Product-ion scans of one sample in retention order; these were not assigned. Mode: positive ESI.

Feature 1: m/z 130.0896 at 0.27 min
<peaks>
picco 84.0470: 999
picco 84.0837: 411
picco 85.0325: 118
picco 130.0858: 71
</peaks>

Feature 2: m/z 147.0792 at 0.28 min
<peaks>
picco 84.0475: 999
picco 84.0842: 245
picco 85.0507: 26
picco 102.0568: 36
picco 102.0974: 10
picco 130.0533: 165
picco 130.0871: 32
</peaks>

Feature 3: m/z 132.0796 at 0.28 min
<peaks>
picco 86.0756: 22
picco 87.0579: 125
picco 87.0831: 51
picco 90.0580: 999
picco 91.0615: 25
picco 114.0688: 45
picco 115.0517: 18
picco 132.0792: 836
</peaks>

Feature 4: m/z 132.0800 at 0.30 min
<peaks>
picco 86.0754: 16
picco 87.0588: 125
picco 87.0825: 63
picco 90.0583: 999
picco 114.0700: 57
picco 115.0531: 25
picco 132.0800: 657
</peaks>

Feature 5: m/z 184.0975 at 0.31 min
<peaks>
picco 98.9824: 458
picco 100.0211: 317
picco 118.0393: 404
picco 125.0260: 292
picco 137.0847: 546
picco 156.9818: 224
picco 166.0051: 643
picco 174.9899: 419
picco 181.9969: 302
picco 184.0977: 999
</peaks>

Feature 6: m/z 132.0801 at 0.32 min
<peaks>
picco 86.0738: 12
picco 86.0992: 16
picco 87.0584: 127
picco 87.0829: 65
picco 90.0582: 999
picco 105.0075: 13
picco 114.0693: 54
picco 115.0543: 28
picco 123.0166: 20
picco 132.0800: 709
</peaks>

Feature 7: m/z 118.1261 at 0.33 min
<peaks>
picco 76.9353: 57
picco 78.0473: 68
picco 86.9976: 205
picco 90.0969: 118
picco 100.1159: 818
picco 115.0512: 49
picco 116.1112: 89
picco 118.1265: 999
</peaks>

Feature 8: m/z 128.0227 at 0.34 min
<peaks>
picco 82.0170: 170
picco 84.0475: 318
picco 86.9955: 574
picco 96.9891: 144
picco 100.0256: 303
picco 105.0063: 999
picco 110.0093: 118
picco 118.0383: 166
picco 123.0183: 593
picco 125.0212: 89
</peaks>

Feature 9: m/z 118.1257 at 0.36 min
<peaks>
picco 86.9959: 308
picco 96.9942: 215
picco 100.1149: 761
picco 101.0146: 131
picco 101.1172: 145
picco 102.0934: 294
picco 105.0042: 261
picco 113.0227: 215
picco 115.0061: 196
picco 118.1251: 999
</peaks>

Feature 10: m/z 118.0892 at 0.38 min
<peaks>
picco 84.9612: 148
picco 86.9993: 74
picco 100.1160: 555
picco 101.1179: 89
picco 106.0309: 54
picco 118.0891: 999
</peaks>

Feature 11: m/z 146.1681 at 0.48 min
<peaks>
picco 84.0482: 462
picco 84.0828: 999
picco 85.0339: 142
picco 85.0848: 113
picco 91.0571: 133
picco 98.9506: 101
picco 103.9594: 116
picco 112.1159: 551
picco 122.0364: 98
picco 146.1698: 116
</peaks>

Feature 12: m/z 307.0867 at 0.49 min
<peaks>
picco 76.0242: 266
picco 84.0483: 999
picco 85.0427: 147
picco 130.0549: 307
picco 136.0653: 187
picco 156.0688: 163
picco 202.0415: 168
picco 231.0478: 280
picco 243.0264: 147
picco 257.0800: 247
</peaks>

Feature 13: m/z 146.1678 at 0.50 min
<peaks>
picco 84.0477: 488
picco 84.0829: 999
picco 91.0550: 144
picco 102.0588: 144
picco 112.1141: 551
picco 123.0113: 133
picco 123.0884: 130
picco 128.9529: 122
picco 129.1416: 292
picco 130.0507: 115
</peaks>

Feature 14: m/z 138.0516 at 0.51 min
<peaks>
picco 82.0417: 98
picco 85.0783: 88
picco 91.0554: 120
picco 94.0432: 597
picco 95.0281: 83
picco 110.0383: 999
picco 119.0378: 978
picco 120.0183: 88
picco 120.0405: 213
picco 138.0528: 381
</peaks>

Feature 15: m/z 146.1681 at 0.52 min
<peaks>
picco 84.0489: 501
picco 84.0839: 999
picco 84.9643: 103
picco 105.0711: 106
picco 112.1160: 813
picco 113.1197: 106
picco 129.1403: 257
picco 130.1467: 112
picco 135.0077: 116
picco 146.1688: 209
</peaks>

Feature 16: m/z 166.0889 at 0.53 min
<peaks>
picco 77.0421: 193
picco 84.9640: 560
picco 95.0539: 295
picco 103.0558: 411
picco 105.0456: 211
picco 120.0573: 139
picco 120.0846: 999
picco 121.0873: 193
picco 123.0446: 182
picco 138.9928: 162
</peaks>

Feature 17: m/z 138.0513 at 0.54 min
<peaks>
picco 82.0398: 157
picco 92.0275: 240
picco 93.0762: 128
picco 94.0431: 330
picco 108.0820: 115
picco 110.0384: 999
picco 119.0373: 311
picco 119.9594: 77
picco 121.0702: 173
picco 138.0511: 913
</peaks>

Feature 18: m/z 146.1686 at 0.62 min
<peaks>
picco 84.0485: 166
picco 84.0840: 646
picco 84.9548: 206
picco 98.0151: 121
picco 112.0336: 130
picco 112.1149: 999
picco 113.1180: 116
picco 121.9705: 127
picco 130.0579: 192
picco 140.0036: 121
</peaks>

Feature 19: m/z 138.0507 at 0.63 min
<peaks>
picco 77.0164: 275
picco 77.0418: 212
picco 82.0427: 269
picco 95.0459: 206
picco 110.0382: 999
picco 111.0441: 262
picco 112.0504: 218
picco 119.0372: 649
picco 121.0672: 593
picco 138.0510: 793
</peaks>

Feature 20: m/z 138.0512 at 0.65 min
<peaks>
picco 78.9979: 252
picco 82.0441: 704
picco 94.0434: 468
picco 103.0558: 168
picco 110.0372: 904
picco 119.0376: 999
picco 120.0400: 184
picco 128.0456: 152
picco 129.0384: 173
picco 138.0533: 815
</peaks>

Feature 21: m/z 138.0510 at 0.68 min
<peaks>
picco 81.0744: 116
picco 82.0432: 245
picco 83.0438: 95
picco 93.0266: 108
picco 94.0431: 200
picco 110.0388: 999
picco 111.0380: 87
picco 119.0383: 811
picco 120.0420: 87
picco 129.9587: 40
</peaks>

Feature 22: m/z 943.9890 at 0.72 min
<peaks>
picco 136.0630: 210
picco 195.1173: 177
picco 227.2318: 189
picco 229.0257: 127
picco 422.0389: 148
picco 453.3925: 156
picco 501.0048: 132
picco 525.9641: 214
picco 608.4915: 132
picco 943.9909: 999
</peaks>

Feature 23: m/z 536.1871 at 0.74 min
<peaks>
picco 110.0351: 29
picco 120.0171: 18
picco 135.9975: 18
picco 136.0305: 16
picco 136.0643: 999
picco 137.0497: 305
picco 138.0478: 22
picco 268.1077: 147
picco 269.1103: 22
picco 378.2354: 16
</peaks>

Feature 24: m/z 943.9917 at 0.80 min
<peaks>
picco 95.0115: 117
picco 137.0498: 179
picco 159.0325: 126
picco 351.9530: 145
picco 451.4899: 142
picco 503.8990: 163
picco 550.9164: 117
picco 893.7869: 114
picco 941.9623: 173
picco 943.9920: 999
</peaks>

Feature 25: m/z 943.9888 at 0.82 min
<peaks>
picco 104.1097: 103
picco 137.0456: 92
picco 183.0482: 130
picco 449.9568: 92
picco 464.2833: 111
picco 466.0412: 99
picco 473.1456: 183
picco 770.8526: 153
picco 813.6996: 107
picco 943.9792: 999
</peaks>

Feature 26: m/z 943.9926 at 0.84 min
<peaks>
picco 100.1149: 139
picco 136.0639: 130
picco 272.1478: 122
picco 326.8922: 168
picco 386.7974: 143
picco 539.9498: 122
picco 545.9280: 118
picco 577.9904: 206
picco 745.4602: 222
picco 943.9967: 999
</peaks>

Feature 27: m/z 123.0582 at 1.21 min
<peaks>
picco 78.0337: 99
picco 80.0527: 515
picco 83.0637: 35
picco 95.0630: 42
picco 96.0486: 105
picco 105.0491: 85
picco 106.0290: 29
picco 107.0672: 52
picco 123.0576: 999
</peaks>

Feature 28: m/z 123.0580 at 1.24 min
<peaks>
picco 78.0388: 87
picco 80.0531: 717
picco 80.0919: 16
picco 96.0471: 226
picco 123.0586: 999
</peaks>

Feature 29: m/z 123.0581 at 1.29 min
<peaks>
picco 78.0359: 56
picco 80.0523: 678
picco 81.0575: 65
picco 96.0471: 124
picco 123.0583: 999
</peaks>

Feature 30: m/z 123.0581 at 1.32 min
<peaks>
picco 78.0381: 37
picco 80.0524: 967
picco 81.0542: 54
picco 90.8716: 67
picco 95.0524: 42
picco 96.0491: 187
picco 123.0586: 999
</peaks>

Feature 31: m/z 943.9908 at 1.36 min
<peaks>
picco 247.9372: 121
picco 401.8260: 101
picco 418.8162: 114
picco 418.9574: 121
picco 447.7011: 101
picco 538.9859: 101
picco 747.4260: 107
picco 803.6451: 127
picco 862.5737: 101
picco 943.9926: 999
</peaks>

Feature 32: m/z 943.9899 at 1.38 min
<peaks>
picco 123.0575: 96
picco 248.9361: 103
picco 357.2382: 127
picco 490.3829: 137
picco 507.7656: 120
picco 554.8580: 130
picco 614.0891: 116
picco 824.3012: 116
picco 928.7037: 99
picco 943.9929: 999
</peaks>

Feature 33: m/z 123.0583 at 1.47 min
<peaks>
picco 78.0379: 35
picco 80.0526: 999
picco 96.0478: 128
picco 106.0301: 76
picco 123.0579: 999
</peaks>

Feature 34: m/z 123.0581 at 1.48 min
<peaks>
picco 78.0362: 46
picco 80.0527: 681
picco 81.0538: 35
picco 96.0490: 265
picco 105.0453: 74
picco 123.0576: 999
</peaks>

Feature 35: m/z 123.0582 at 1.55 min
<peaks>
picco 78.0360: 276
picco 80.0535: 423
picco 95.0506: 54
picco 96.0486: 273
picco 123.0584: 999
</peaks>

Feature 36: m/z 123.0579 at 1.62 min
<peaks>
picco 78.0351: 126
picco 80.0521: 999
picco 82.0645: 43
picco 96.0481: 215
picco 123.0577: 953
</peaks>

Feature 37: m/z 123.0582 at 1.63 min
<peaks>
picco 78.0405: 104
picco 80.0531: 829
picco 81.0589: 74
picco 96.0469: 180
picco 123.0582: 999
</peaks>

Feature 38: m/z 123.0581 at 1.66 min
<peaks>
picco 78.0379: 224
picco 80.0527: 650
picco 96.0520: 53
picco 106.0370: 33
picco 123.0578: 999
</peaks>

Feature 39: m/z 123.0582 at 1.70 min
<peaks>
picco 78.0381: 223
picco 79.0408: 56
picco 80.0290: 51
picco 80.0527: 999
picco 80.1013: 51
picco 81.0464: 45
picco 96.0486: 357
picco 105.0093: 63
picco 105.0413: 54
picco 123.0574: 932
</peaks>

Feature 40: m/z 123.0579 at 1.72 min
<peaks>
picco 80.0536: 724
picco 88.0101: 44
picco 91.0594: 80
picco 96.0477: 313
picco 99.0095: 28
picco 105.0492: 53
picco 105.1226: 26
picco 106.8921: 41
picco 123.0571: 999
</peaks>

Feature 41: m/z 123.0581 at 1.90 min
<peaks>
picco 78.0353: 131
picco 80.0526: 900
picco 96.0460: 262
picco 105.0494: 55
picco 123.0572: 999
</peaks>

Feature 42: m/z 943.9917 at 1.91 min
<peaks>
picco 276.9677: 106
picco 362.8584: 85
picco 386.8435: 151
picco 419.0564: 94
picco 502.8032: 106
picco 518.8863: 79
picco 554.0009: 85
picco 720.2159: 130
picco 941.1725: 88
picco 943.9903: 999
</peaks>

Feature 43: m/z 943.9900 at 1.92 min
<peaks>
picco 228.9343: 151
picco 249.9293: 113
picco 345.8387: 186
picco 346.0011: 141
picco 453.6820: 130
picco 479.7437: 102
picco 531.7688: 102
picco 556.1478: 127
picco 565.9880: 169
picco 943.9967: 999
</peaks>

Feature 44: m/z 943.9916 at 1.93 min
<peaks>
picco 144.9601: 66
picco 242.1008: 52
picco 376.7575: 52
picco 386.3911: 90
picco 403.3661: 84
picco 509.6040: 42
picco 537.6836: 52
picco 589.8900: 64
picco 654.9812: 84
picco 943.9911: 999
</peaks>

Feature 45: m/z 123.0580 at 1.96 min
<peaks>
picco 78.0351: 32
picco 80.0538: 411
picco 96.0492: 130
picco 123.0577: 999
</peaks>

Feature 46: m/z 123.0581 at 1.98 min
<peaks>
picco 78.0373: 178
picco 80.0525: 616
picco 96.0462: 163
picco 105.0357: 42
picco 123.0592: 999
</peaks>

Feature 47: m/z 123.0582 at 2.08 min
<peaks>
picco 78.0366: 104
picco 80.0517: 687
picco 96.0443: 130
picco 105.0714: 42
picco 123.0579: 999
</peaks>

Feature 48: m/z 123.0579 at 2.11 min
<peaks>
picco 78.0368: 97
picco 79.9767: 50
picco 80.0526: 999
picco 96.0479: 308
picco 123.0581: 754
</peaks>

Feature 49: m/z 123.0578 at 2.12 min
<peaks>
picco 78.0358: 52
picco 80.0532: 616
picco 96.0465: 293
picco 106.0304: 178
picco 123.0578: 999
</peaks>

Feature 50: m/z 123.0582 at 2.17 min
<peaks>
picco 78.0355: 127
picco 80.0527: 799
picco 95.0886: 31
picco 96.0455: 187
picco 106.0380: 43
picco 123.0589: 999
</peaks>

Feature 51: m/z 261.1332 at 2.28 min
<peaks>
picco 84.0469: 236
picco 84.0827: 259
picco 93.0732: 166
picco 98.9863: 123
picco 129.0717: 216
picco 149.0427: 126
picco 162.1262: 123
picco 164.0393: 136
picco 198.1293: 179
picco 261.1337: 999
</peaks>

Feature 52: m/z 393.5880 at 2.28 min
<peaks>
picco 84.0841: 83
picco 86.0999: 140
picco 98.9857: 91
picco 119.0362: 83
picco 136.0637: 999
picco 137.0671: 89
picco 172.0892: 145
picco 198.1047: 114
picco 216.0771: 102
picco 243.0905: 118
</peaks>

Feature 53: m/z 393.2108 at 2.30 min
<peaks>
picco 84.0837: 165
picco 86.1010: 93
picco 88.0499: 129
picco 115.0846: 137
picco 120.0830: 129
picco 136.0643: 917
picco 184.0767: 222
picco 216.0898: 139
picco 346.8659: 85
picco 393.2118: 999
</peaks>

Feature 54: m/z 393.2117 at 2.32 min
<peaks>
picco 81.0379: 99
picco 84.0820: 127
picco 86.0996: 102
picco 110.0756: 102
picco 120.0830: 191
picco 136.0630: 99
picco 180.1167: 100
picco 239.1564: 116
picco 277.1795: 97
picco 393.2115: 999
</peaks>

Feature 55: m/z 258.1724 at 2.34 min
<peaks>
picco 85.0305: 999
picco 86.0626: 177
picco 86.1012: 198
picco 91.0589: 393
picco 95.0893: 317
picco 97.0310: 184
picco 115.0540: 216
picco 123.0820: 184
picco 147.0292: 198
picco 240.1688: 202
</peaks>

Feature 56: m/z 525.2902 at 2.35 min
<peaks>
picco 84.0482: 201
picco 84.0865: 143
picco 86.0985: 378
picco 101.0749: 121
picco 120.0848: 277
picco 129.1058: 120
picco 184.0743: 431
picco 265.1097: 164
picco 309.1340: 121
picco 525.2900: 999
</peaks>

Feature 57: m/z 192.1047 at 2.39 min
<peaks>
picco 106.0692: 80
picco 108.0815: 48
picco 134.0631: 138
picco 135.0481: 57
picco 136.0694: 46
picco 149.0859: 144
picco 150.0925: 217
picco 173.1017: 52
picco 181.0770: 85
picco 192.1048: 999
</peaks>

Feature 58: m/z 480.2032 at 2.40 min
<peaks>
picco 79.0571: 175
picco 83.0524: 179
picco 84.0472: 272
picco 86.0993: 397
picco 86.9933: 152
picco 89.0626: 360
picco 97.0670: 269
picco 104.1102: 180
picco 125.0042: 403
picco 184.0761: 999
</peaks>

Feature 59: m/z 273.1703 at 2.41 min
<peaks>
picco 79.0589: 121
picco 81.0741: 109
picco 91.0578: 135
picco 95.0530: 163
picco 95.0883: 125
picco 123.0858: 311
picco 125.0633: 100
picco 133.0780: 110
picco 145.1063: 98
picco 273.1700: 999
</peaks>

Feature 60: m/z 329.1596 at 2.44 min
<peaks>
picco 85.0310: 881
picco 91.0561: 606
picco 95.0531: 623
picco 95.0886: 466
picco 109.0695: 870
picco 109.1041: 578
picco 111.0821: 567
picco 136.0641: 589
picco 137.0491: 999
picco 169.0898: 522
</peaks>

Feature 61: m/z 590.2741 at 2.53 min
<peaks>
picco 79.0582: 496
picco 86.0990: 599
picco 91.0575: 625
picco 93.0731: 345
picco 98.9879: 313
picco 105.0731: 503
picco 125.0037: 443
picco 131.0884: 328
picco 147.0826: 378
picco 184.0770: 999
</peaks>

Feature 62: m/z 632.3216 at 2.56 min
<peaks>
picco 86.0998: 408
picco 87.1023: 35
picco 104.1101: 303
picco 105.0703: 27
picco 110.0746: 54
picco 125.0024: 239
picco 184.0759: 999
picco 185.0793: 82
picco 256.0972: 34
picco 632.3242: 67
</peaks>

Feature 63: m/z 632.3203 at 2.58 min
<peaks>
picco 86.0993: 401
picco 98.9857: 42
picco 104.1109: 122
picco 123.0837: 37
picco 125.0029: 306
picco 184.0759: 999
picco 185.0809: 59
picco 256.0948: 51
picco 312.1230: 39
picco 632.3279: 45
</peaks>

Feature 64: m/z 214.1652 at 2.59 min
<peaks>
picco 77.0074: 445
picco 79.0238: 999
picco 79.0578: 449
picco 95.0898: 422
picco 103.0615: 504
picco 137.1014: 266
picco 169.0827: 211
picco 173.1389: 206
picco 191.1466: 197
picco 199.0339: 234
</peaks>

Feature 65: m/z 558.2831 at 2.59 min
<peaks>
picco 79.0577: 536
picco 81.0728: 349
picco 91.0578: 999
picco 95.0890: 344
picco 98.9869: 407
picco 105.0729: 488
picco 129.0736: 297
picco 143.0889: 360
picco 184.0755: 547
picco 555.3215: 331
</peaks>

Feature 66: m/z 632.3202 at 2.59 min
<peaks>
picco 79.0582: 32
picco 85.0330: 36
picco 86.0998: 453
picco 104.1106: 240
picco 105.1123: 36
picco 123.0862: 36
picco 125.0020: 244
picco 184.0758: 999
picco 185.0817: 93
picco 368.1471: 42
</peaks>

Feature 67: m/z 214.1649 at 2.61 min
<peaks>
picco 79.0248: 999
picco 81.0219: 79
picco 95.0189: 142
picco 103.0632: 73
picco 117.0797: 96
picco 119.0907: 58
picco 129.0790: 53
picco 135.0870: 64
picco 173.1397: 209
picco 191.1521: 57
</peaks>

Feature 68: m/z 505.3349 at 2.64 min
<peaks>
picco 81.0724: 66
picco 85.0315: 88
picco 91.0566: 92
picco 93.0724: 56
picco 97.0675: 80
picco 105.0737: 126
picco 121.1056: 73
picco 123.0840: 167
picco 503.3294: 78
picco 505.3356: 999
</peaks>

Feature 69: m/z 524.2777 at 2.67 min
<peaks>
picco 79.0573: 855
picco 84.0843: 450
picco 86.0993: 440
picco 91.0564: 501
picco 95.0901: 366
picco 104.1090: 347
picco 105.0731: 459
picco 117.0733: 443
picco 123.0860: 373
picco 184.0750: 999
</peaks>

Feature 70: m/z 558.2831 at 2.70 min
<peaks>
picco 79.0576: 367
picco 81.0727: 299
picco 86.0992: 500
picco 91.0576: 800
picco 93.0736: 391
picco 98.9869: 273
picco 104.1099: 406
picco 105.0731: 313
picco 129.0701: 243
picco 184.0757: 999
</peaks>

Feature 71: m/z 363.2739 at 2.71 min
<peaks>
picco 81.0748: 108
picco 105.0707: 105
picco 121.0153: 207
picco 137.0083: 273
picco 153.0061: 367
picco 155.0206: 383
picco 157.0018: 164
picco 171.0170: 999
picco 172.0168: 194
picco 251.1493: 103
</peaks>

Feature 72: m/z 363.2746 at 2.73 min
<peaks>
picco 91.0575: 95
picco 95.0870: 114
picco 137.0110: 338
picco 153.0071: 213
picco 155.0206: 360
picco 156.9987: 93
picco 171.0163: 999
picco 172.0166: 145
picco 251.1552: 100
picco 363.2774: 109
</peaks>

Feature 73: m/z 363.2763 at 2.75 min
<peaks>
picco 79.0574: 86
picco 121.0174: 136
picco 137.0113: 289
picco 138.0097: 120
picco 153.0048: 293
picco 155.0211: 580
picco 156.0237: 86
picco 156.9987: 191
picco 171.0169: 999
picco 251.1517: 87
</peaks>

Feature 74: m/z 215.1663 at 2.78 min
<peaks>
picco 79.0251: 999
picco 83.0886: 164
picco 85.0316: 141
picco 95.0182: 270
picco 97.0502: 186
picco 105.0747: 292
picco 131.0876: 186
picco 157.0787: 177
picco 174.1437: 177
picco 194.1025: 159
</peaks>

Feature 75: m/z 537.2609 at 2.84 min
<peaks>
picco 80.0525: 119
picco 86.0997: 162
picco 107.0887: 173
picco 119.0880: 686
picco 120.0923: 92
picco 123.0580: 999
picco 125.0027: 88
picco 135.0850: 85
picco 184.0758: 223
picco 185.0795: 58
</peaks>

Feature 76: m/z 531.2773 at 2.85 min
<peaks>
picco 83.0507: 62
picco 86.0980: 110
picco 91.0562: 143
picco 107.0885: 133
picco 117.0745: 64
picco 118.0883: 243
picco 119.0883: 999
picco 123.0830: 96
picco 184.0757: 154
picco 387.2924: 79
</peaks>

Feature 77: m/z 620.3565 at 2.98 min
<peaks>
picco 81.0723: 37
picco 86.0997: 330
picco 91.0573: 44
picco 98.9870: 82
picco 105.0733: 35
picco 125.0027: 379
picco 184.0763: 999
picco 185.0811: 47
picco 361.2744: 36
picco 620.3614: 50
</peaks>

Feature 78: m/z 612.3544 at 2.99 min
<peaks>
picco 81.0377: 112
picco 86.0988: 250
picco 98.9875: 65
picco 104.1097: 74
picco 125.0014: 300
picco 155.0115: 41
picco 184.0759: 999
picco 185.0804: 78
picco 435.3139: 79
picco 610.3719: 60
</peaks>

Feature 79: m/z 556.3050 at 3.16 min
<peaks>
picco 79.0570: 439
picco 81.0732: 206
picco 91.0572: 614
picco 93.0732: 314
picco 105.0478: 181
picco 105.0736: 373
picco 119.0882: 211
picco 131.0880: 207
picco 415.2865: 999
picco 416.2906: 299
</peaks>

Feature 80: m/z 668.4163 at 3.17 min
<peaks>
picco 81.0372: 72
picco 86.1000: 263
picco 98.9866: 23
picco 104.1108: 27
picco 121.0664: 20
picco 125.0031: 253
picco 184.0759: 999
picco 185.0792: 81
picco 341.3122: 31
picco 475.3438: 52
</peaks>

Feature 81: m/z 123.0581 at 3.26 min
<peaks>
picco 80.0538: 290
picco 81.0544: 53
picco 96.0480: 110
picco 123.0577: 999
</peaks>

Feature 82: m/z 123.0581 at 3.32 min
<peaks>
picco 78.0430: 90
picco 80.0527: 999
picco 82.0436: 49
picco 96.0488: 337
picco 123.0578: 700
</peaks>

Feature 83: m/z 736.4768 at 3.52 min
<peaks>
picco 86.0994: 214
picco 87.1040: 11
picco 98.9869: 12
picco 104.1101: 23
picco 125.0023: 182
picco 143.0120: 14
picco 184.0760: 999
picco 185.0788: 64
picco 686.4392: 29
picco 736.4734: 14
</peaks>

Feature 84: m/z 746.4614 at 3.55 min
<peaks>
picco 81.0727: 37
picco 86.0998: 164
picco 95.0886: 32
picco 109.1038: 14
picco 125.0036: 157
picco 184.0759: 999
picco 185.0788: 47
picco 603.5382: 68
picco 604.5385: 42
picco 746.4631: 35
</peaks>

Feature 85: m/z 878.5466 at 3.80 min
<peaks>
picco 81.0731: 13
picco 86.0996: 164
picco 104.1094: 15
picco 125.0020: 132
picco 184.0760: 999
picco 185.0793: 64
picco 878.5464: 11
</peaks>

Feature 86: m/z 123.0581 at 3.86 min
<peaks>
picco 78.0363: 40
picco 80.0533: 791
picco 96.0462: 105
picco 106.0314: 135
picco 123.0594: 999
</peaks>

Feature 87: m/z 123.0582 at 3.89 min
<peaks>
picco 80.0519: 453
picco 96.0447: 71
picco 106.0317: 155
picco 123.0585: 999
</peaks>

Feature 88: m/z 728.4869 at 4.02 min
<peaks>
picco 86.0994: 224
picco 87.1034: 15
picco 98.9886: 12
picco 104.1102: 21
picco 125.0026: 173
picco 184.0762: 999
picco 185.0793: 56
picco 186.0794: 10
picco 728.4875: 46
</peaks>

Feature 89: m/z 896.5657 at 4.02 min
<peaks>
picco 86.0995: 156
picco 104.1103: 18
picco 125.0028: 113
picco 184.0762: 999
picco 185.0789: 52
picco 896.5634: 10
</peaks>

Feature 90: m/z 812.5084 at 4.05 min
<peaks>
picco 79.0577: 14
picco 81.0737: 13
picco 86.0997: 172
picco 87.1016: 12
picco 91.0571: 15
picco 95.0886: 17
picco 104.1100: 13
picco 125.0026: 143
picco 184.0760: 999
picco 185.0798: 47
</peaks>

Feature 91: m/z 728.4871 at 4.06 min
<peaks>
picco 81.0728: 16
picco 86.0996: 255
picco 95.0532: 11
picco 98.9873: 11
picco 104.1091: 21
picco 125.0028: 240
picco 143.0142: 22
picco 184.0763: 999
picco 185.0814: 59
picco 728.4898: 52
</peaks>

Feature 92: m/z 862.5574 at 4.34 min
<peaks>
picco 86.0994: 186
picco 87.1034: 12
picco 104.1098: 18
picco 125.0026: 140
picco 184.0760: 999
picco 185.0794: 68
picco 186.0807: 11
picco 862.5590: 17
</peaks>

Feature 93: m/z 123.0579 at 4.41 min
<peaks>
picco 78.0364: 215
picco 80.0523: 748
picco 81.0537: 145
picco 123.0580: 999
</peaks>

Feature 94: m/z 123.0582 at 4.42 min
<peaks>
picco 80.0522: 754
picco 81.0719: 151
picco 84.0574: 137
picco 96.0504: 212
picco 123.0590: 999
</peaks>

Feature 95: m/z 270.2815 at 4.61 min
<peaks>
picco 81.0688: 57
picco 83.0855: 73
picco 84.0822: 176
picco 98.0985: 194
picco 130.0829: 55
picco 184.0739: 107
picco 270.2800: 999
</peaks>

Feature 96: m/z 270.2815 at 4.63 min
<peaks>
picco 79.0579: 87
picco 81.0720: 82
picco 82.0712: 105
picco 84.0848: 400
picco 95.0879: 76
picco 129.1482: 82
picco 225.1185: 76
picco 230.1392: 82
picco 252.2693: 150
picco 270.2831: 999
</peaks>

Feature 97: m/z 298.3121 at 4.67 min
<peaks>
picco 83.0867: 96
picco 85.1046: 87
picco 98.0602: 90
picco 121.1053: 101
picco 198.1196: 87
picco 215.0715: 90
picco 254.2936: 65
picco 296.3028: 118
picco 298.3151: 999
</peaks>

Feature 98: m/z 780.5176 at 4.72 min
<peaks>
picco 79.0577: 66
picco 81.0724: 36
picco 86.0994: 213
picco 91.0574: 45
picco 93.0726: 45
picco 95.0883: 53
picco 125.0023: 179
picco 131.0877: 39
picco 184.0759: 999
picco 185.0789: 58
</peaks>

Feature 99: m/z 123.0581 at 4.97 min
<peaks>
picco 79.0455: 109
picco 80.0521: 682
picco 81.0504: 168
picco 96.0458: 259
picco 123.0577: 999
</peaks>

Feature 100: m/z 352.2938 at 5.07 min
<peaks>
picco 79.0576: 187
picco 82.0695: 259
picco 86.0995: 926
picco 93.0729: 112
picco 95.0759: 124
picco 98.9871: 272
picco 125.0031: 824
picco 143.0166: 97
picco 184.0761: 999
picco 264.2764: 283
</peaks>

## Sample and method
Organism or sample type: Mus musculus
Acquired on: maXis
This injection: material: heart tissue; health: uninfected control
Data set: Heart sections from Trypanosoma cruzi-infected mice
